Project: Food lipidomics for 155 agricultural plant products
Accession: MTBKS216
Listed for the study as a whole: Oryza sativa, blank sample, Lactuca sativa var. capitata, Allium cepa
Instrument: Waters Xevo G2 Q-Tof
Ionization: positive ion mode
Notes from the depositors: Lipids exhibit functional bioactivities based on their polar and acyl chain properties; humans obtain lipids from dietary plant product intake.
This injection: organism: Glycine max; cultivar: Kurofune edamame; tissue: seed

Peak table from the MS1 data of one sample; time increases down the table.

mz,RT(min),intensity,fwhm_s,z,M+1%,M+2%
241.1372,3.08,6.2e2,2,-,-,-
874.7900,3.08,5.7e2,7,-,-,-
229.1422,3.08,1.2e3,6,-,-,-
213.1113,3.08,1.2e3,4,-,-,-
318.1851,3.08,8.8e2,3,-,-,-
1143.8066,3.08,8.6e2,2,-,-,-
833.5279,3.09,1.4e3,3,1,49,-
794.5307,3.09,9.0e2,5,-,-,-
832.5294,3.09,8.6e2,3,-,-,-
419.3122,3.09,6.1e2,2,-,-,-
243.1596,3.09,5.7e2,6,-,-,-
147.9314,3.09,2.1e3,143,-,-,-
149.9316,3.09,2.1e3,71,-,-,-
130.1608,3.09,6.8e2,2,-,-,-
255.1201,3.09,6.3e2,4,-,-,-
274.1626,3.09,5.7e2,4,-,-,-
123.0812,3.10,1.2e3,45,-,-,-
794.5532,3.10,6.4e2,7,-,-,-
185.1169,3.11,1.2e3,4,-,-,-
155.1036,3.11,1.0e3,7,-,-,-
139.0511,3.11,8.6e2,8,-,-,-
227.1929,3.11,7.3e2,6,-,-,-
127.0764,3.11,6.7e2,8,-,-,-
749.4752,3.12,2.2e3,3,1,31,-
153.0910,3.12,9.0e2,19,-,-,-
225.1118,3.12,8.3e2,9,-,-,-
280.1637,3.12,8.1e2,3,-,-,-
449.3332,3.12,6.6e2,4,-,-,-
897.7900,3.12,5.9e2,4,-,-,-
241.1425,3.12,5.7e2,8,-,-,-
726.5116,3.13,1.6e3,6,-,-,-
772.5292,3.13,1.6e3,9,-,-,-
727.5084,3.13,1.3e3,4,-,-,-
597.4887,3.13,9.0e2,7,-,-,-
195.1384,3.13,7.7e2,11,-,-,-
255.1941,3.13,6.7e2,8,-,-,-
179.1085,3.13,6.4e2,28,-,-,-
760.5066,3.13,5.6e2,5,-,-,-
902.8013,3.13,5.6e2,11,-,-,-
243.1225,3.13,5.6e2,19,-,-,-
